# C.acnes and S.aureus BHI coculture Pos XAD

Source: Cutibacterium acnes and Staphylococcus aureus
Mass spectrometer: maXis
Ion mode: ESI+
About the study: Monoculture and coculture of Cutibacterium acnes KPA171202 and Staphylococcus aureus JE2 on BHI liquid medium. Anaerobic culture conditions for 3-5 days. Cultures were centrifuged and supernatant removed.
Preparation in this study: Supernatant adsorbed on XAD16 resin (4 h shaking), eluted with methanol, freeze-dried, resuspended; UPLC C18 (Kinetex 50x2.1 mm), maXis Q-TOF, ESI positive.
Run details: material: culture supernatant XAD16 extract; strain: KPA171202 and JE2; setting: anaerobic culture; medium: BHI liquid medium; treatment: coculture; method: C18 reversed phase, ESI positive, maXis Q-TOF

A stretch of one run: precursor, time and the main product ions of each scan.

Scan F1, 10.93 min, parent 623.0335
269.937 (0.08)
289.939 (0.10)
290.925 (0.09)
291.942 (0.10)
331.953 (0.17)
349.966 (0.07)
351.958 (0.08)
393.970 (0.24)
413.976 (0.17)
415.972 (0.15)
455.993 (0.24)
457.983 (0.08)
475.994 (0.17)
477.986 (0.39)
540.002 (0.84)
541.008 (0.09)
558.021 (0.34)
623.029 (1.00)

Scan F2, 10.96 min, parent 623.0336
289.937 (0.12)
291.937 (0.07)
331.955 (0.07)
349.967 (0.08)
351.959 (0.07)
352.952 (0.07)
354.941 (0.07)
393.966 (0.23)
413.973 (0.19)
415.972 (0.17)
455.979 (0.09)
475.991 (0.19)
477.984 (0.34)
540.006 (1.00)
541.011 (0.12)
558.016 (0.35)
559.016 (0.09)
623.034 (0.69)

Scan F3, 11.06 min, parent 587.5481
131.008 (0.05)
165.044 (0.06)
192.066 (0.06)
198.998 (0.07)
243.127 (0.05)
248.121 (0.05)
268.111 (0.05)
270.211 (0.05)
291.050 (0.06)
328.080 (0.05)
333.207 (0.06)
335.209 (0.05)
357.090 (0.06)
410.145 (0.05)
454.168 (0.05)
476.195 (0.06)
569.177 (0.05)
587.544 (1.00)

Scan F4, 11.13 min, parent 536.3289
253.042 (0.31)
254.045 (0.05)
271.054 (0.04)
281.292 (0.14)
282.220 (0.03)
282.277 (1.00)
283.282 (0.27)
299.304 (0.16)
309.106 (0.37)
310.105 (0.03)
346.203 (0.05)
365.166 (0.40)
366.165 (0.05)
383.175 (0.04)
421.228 (0.05)
499.278 (0.15)
533.306 (0.03)
534.258 (0.03)

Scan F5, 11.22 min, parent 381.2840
112.077 (0.17)
126.090 (0.27)
130.065 (0.09)
156.025 (0.10)
176.064 (0.11)
178.088 (0.10)
180.099 (0.19)
206.078 (0.08)
206.116 (0.18)
234.111 (0.38)
236.128 (0.08)
263.133 (0.12)
291.169 (0.94)
322.203 (0.08)
336.229 (1.00)
337.228 (0.18)
338.340 (0.08)
381.282 (0.95)

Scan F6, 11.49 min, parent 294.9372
125.065 (0.10)
131.007 (0.06)
136.085 (0.06)
158.945 (0.07)
164.998 (0.09)
165.063 (0.07)
193.137 (0.08)
211.097 (0.06)
216.002 (0.07)
221.159 (0.13)
222.063 (0.08)
247.104 (0.06)
248.146 (0.22)
249.158 (1.00)
250.158 (0.11)
293.043 (0.06)
293.138 (0.06)
293.202 (0.06)

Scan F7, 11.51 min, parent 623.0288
125.996 (0.11)
245.933 (0.09)
274.924 (0.12)
287.942 (0.17)
290.009 (0.09)
290.922 (0.10)
329.951 (0.13)
331.955 (0.23)
393.969 (0.15)
395.958 (0.18)
413.982 (0.16)
415.972 (0.12)
475.994 (0.32)
477.988 (0.60)
540.003 (0.96)
558.018 (0.50)
559.013 (0.10)
623.034 (1.00)

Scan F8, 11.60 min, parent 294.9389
125.020 (0.07)
125.068 (0.09)
131.006 (0.09)
137.079 (0.11)
147.082 (0.06)
158.961 (0.14)
164.995 (0.18)
172.088 (0.06)
182.123 (0.06)
193.134 (0.18)
221.159 (0.12)
226.071 (0.08)
248.137 (0.07)
249.159 (1.00)
250.165 (0.23)
277.008 (0.06)
293.137 (0.08)
293.171 (0.10)

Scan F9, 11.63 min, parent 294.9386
110.105 (0.10)
125.071 (0.37)
131.010 (0.29)
158.966 (0.17)
162.047 (0.11)
164.992 (0.26)
179.064 (0.09)
195.100 (0.11)
221.168 (0.31)
222.160 (0.16)
235.091 (0.13)
235.140 (0.10)
248.148 (0.13)
249.159 (1.00)
250.160 (0.19)
251.031 (0.09)
293.127 (0.12)
293.209 (0.13)

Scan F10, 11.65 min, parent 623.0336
247.932 (0.17)
269.933 (0.16)
289.948 (0.20)
331.951 (0.13)
351.961 (0.25)
371.977 (0.17)
393.971 (0.44)
413.978 (0.16)
414.957 (0.27)
415.976 (0.23)
416.972 (0.16)
455.986 (0.44)
457.989 (0.13)
475.996 (0.42)
477.993 (0.26)
540.008 (0.97)
558.011 (0.47)
623.031 (1.00)

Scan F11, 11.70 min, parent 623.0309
102.992 (0.09)
191.950 (0.11)
290.923 (0.09)
329.964 (0.18)
351.970 (0.11)
370.160 (0.11)
393.974 (0.16)
415.972 (0.23)
455.990 (0.24)
475.994 (0.23)
477.987 (0.78)
539.902 (0.13)
540.007 (0.99)
541.015 (0.11)
558.018 (0.30)
620.230 (0.11)
621.395 (0.14)
623.034 (1.00)

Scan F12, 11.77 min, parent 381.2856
142.941 (0.06)
149.062 (0.06)
181.101 (0.07)
193.083 (0.05)
225.157 (0.17)
234.111 (0.68)
236.133 (0.09)
251.133 (0.06)
279.169 (0.23)
291.168 (0.66)
292.173 (0.10)
293.179 (0.10)
306.211 (0.08)
308.207 (0.07)
322.209 (0.07)
326.130 (0.05)
336.227 (1.00)
381.286 (0.80)

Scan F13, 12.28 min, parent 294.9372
125.073 (0.12)
131.006 (0.10)
137.072 (0.12)
145.060 (0.05)
162.054 (0.08)
164.994 (0.06)
179.073 (0.06)
179.117 (0.05)
193.141 (0.08)
221.164 (0.36)
233.020 (0.05)
235.096 (0.06)
247.138 (0.05)
248.152 (0.10)
249.159 (1.00)
250.163 (0.23)
251.032 (0.12)
254.291 (0.06)

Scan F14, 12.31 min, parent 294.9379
109.098 (0.04)
125.070 (0.17)
137.067 (0.07)
158.968 (0.07)
164.996 (0.09)
186.054 (0.04)
191.121 (0.05)
216.003 (0.07)
221.128 (0.04)
221.164 (0.25)
247.131 (0.05)
249.158 (1.00)
250.163 (0.14)
251.163 (0.06)
276.146 (0.04)
293.040 (0.06)
293.139 (0.06)
293.192 (0.06)

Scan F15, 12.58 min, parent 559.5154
175.033 (0.16)
176.063 (0.09)
301.129 (0.05)
340.019 (0.04)
403.099 (0.05)
443.309 (0.04)
559.516 (1.00)

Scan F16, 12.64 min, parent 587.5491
111.120 (0.04)
175.037 (0.04)
176.036 (0.05)
229.087 (0.04)
386.983 (0.04)
437.179 (0.07)
450.343 (0.04)
543.284 (0.04)
566.223 (0.04)
587.553 (1.00)

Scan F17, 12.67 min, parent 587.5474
133.983 (0.03)
147.003 (0.04)
148.095 (0.04)
162.059 (0.06)
175.036 (0.05)
213.022 (0.04)
215.076 (0.04)
273.110 (0.03)
281.085 (0.04)
301.046 (0.04)
301.128 (0.04)
325.064 (0.05)
395.066 (0.04)
437.191 (0.06)
585.210 (0.05)
585.544 (0.03)
587.549 (1.00)

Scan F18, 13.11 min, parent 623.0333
204.974 (0.05)
289.946 (0.08)
329.955 (0.07)
331.952 (0.22)
351.959 (0.14)
353.952 (0.06)
393.969 (0.28)
413.976 (0.18)
415.969 (0.19)
455.983 (0.15)
457.986 (0.07)
475.995 (0.28)
477.990 (0.37)
540.006 (1.00)
541.008 (0.14)
558.015 (0.45)
559.016 (0.06)
623.031 (0.97)

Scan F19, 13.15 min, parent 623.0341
287.945 (0.05)
290.927 (0.08)
311.945 (0.05)
331.952 (0.10)
351.959 (0.08)
353.954 (0.06)
393.969 (0.17)
395.969 (0.06)
413.974 (0.11)
415.971 (0.15)
455.987 (0.18)
457.982 (0.06)
475.991 (0.24)
477.985 (0.42)
540.005 (0.94)
541.012 (0.14)
558.015 (0.34)
623.032 (1.00)

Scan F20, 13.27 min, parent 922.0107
117.097 (0.05)
129.102 (0.09)
187.108 (0.05)
211.141 (0.07)
212.139 (0.05)
230.112 (0.12)
244.135 (0.05)
274.095 (0.08)
301.146 (0.05)
310.098 (0.06)
373.143 (0.05)
576.101 (0.05)
603.517 (0.05)
622.021 (0.10)
703.025 (0.05)
737.045 (0.06)
914.861 (0.05)
922.011 (1.00)

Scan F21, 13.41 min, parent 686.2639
127.089 (0.07)
183.146 (0.08)
197.128 (0.07)
229.152 (0.13)
230.112 (0.08)
231.110 (0.07)
258.127 (0.06)
285.133 (0.08)
314.124 (0.07)
379.681 (0.07)
472.977 (0.07)
542.161 (0.08)
602.035 (0.08)
622.031 (1.00)
622.172 (0.07)
623.020 (0.25)
624.033 (0.08)
652.671 (0.07)

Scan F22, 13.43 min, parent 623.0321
125.991 (0.05)
287.947 (0.06)
289.941 (0.10)
291.936 (0.06)
331.953 (0.12)
351.960 (0.10)
393.969 (0.24)
413.976 (0.15)
415.972 (0.14)
455.987 (0.19)
457.983 (0.07)
475.993 (0.26)
477.989 (0.43)
478.991 (0.05)
540.006 (1.00)
541.007 (0.13)
558.016 (0.36)
623.031 (0.95)

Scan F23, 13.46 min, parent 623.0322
289.943 (0.06)
291.938 (0.05)
331.951 (0.14)
351.960 (0.08)
353.957 (0.08)
393.971 (0.25)
395.966 (0.06)
413.975 (0.18)
415.972 (0.13)
455.986 (0.24)
457.982 (0.08)
475.993 (0.21)
477.989 (0.44)
478.983 (0.06)
540.006 (1.00)
541.009 (0.13)
558.018 (0.34)
623.032 (0.99)

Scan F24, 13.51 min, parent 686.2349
186.124 (0.09)
187.103 (0.11)
189.105 (0.05)
211.143 (0.07)
229.151 (0.06)
230.101 (0.06)
342.136 (0.07)
344.192 (0.05)
355.049 (0.06)
356.213 (0.06)
381.129 (0.06)
436.028 (0.06)
439.086 (0.06)
534.446 (0.07)
542.253 (0.05)
622.034 (1.00)
623.033 (0.20)
686.230 (0.12)

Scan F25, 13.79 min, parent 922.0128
156.961 (0.10)
196.013 (0.04)
197.124 (0.04)
230.111 (0.03)
233.156 (0.04)
242.109 (0.03)
244.091 (0.05)
453.240 (0.04)
922.018 (1.00)

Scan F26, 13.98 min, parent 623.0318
289.943 (0.06)
290.927 (0.05)
331.953 (0.11)
351.960 (0.09)
373.968 (0.04)
393.970 (0.22)
413.975 (0.16)
415.973 (0.13)
455.988 (0.18)
457.983 (0.06)
475.994 (0.21)
477.989 (0.43)
478.987 (0.04)
540.006 (0.95)
541.009 (0.13)
558.015 (0.32)
559.022 (0.05)
623.032 (1.00)

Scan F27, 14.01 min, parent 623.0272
289.942 (0.06)
290.924 (0.05)
331.951 (0.14)
333.947 (0.05)
351.955 (0.09)
353.950 (0.06)
393.966 (0.24)
413.973 (0.15)
415.969 (0.14)
455.983 (0.19)
457.982 (0.06)
475.990 (0.25)
477.986 (0.40)
478.980 (0.06)
540.002 (0.98)
541.005 (0.13)
558.012 (0.33)
623.028 (1.00)
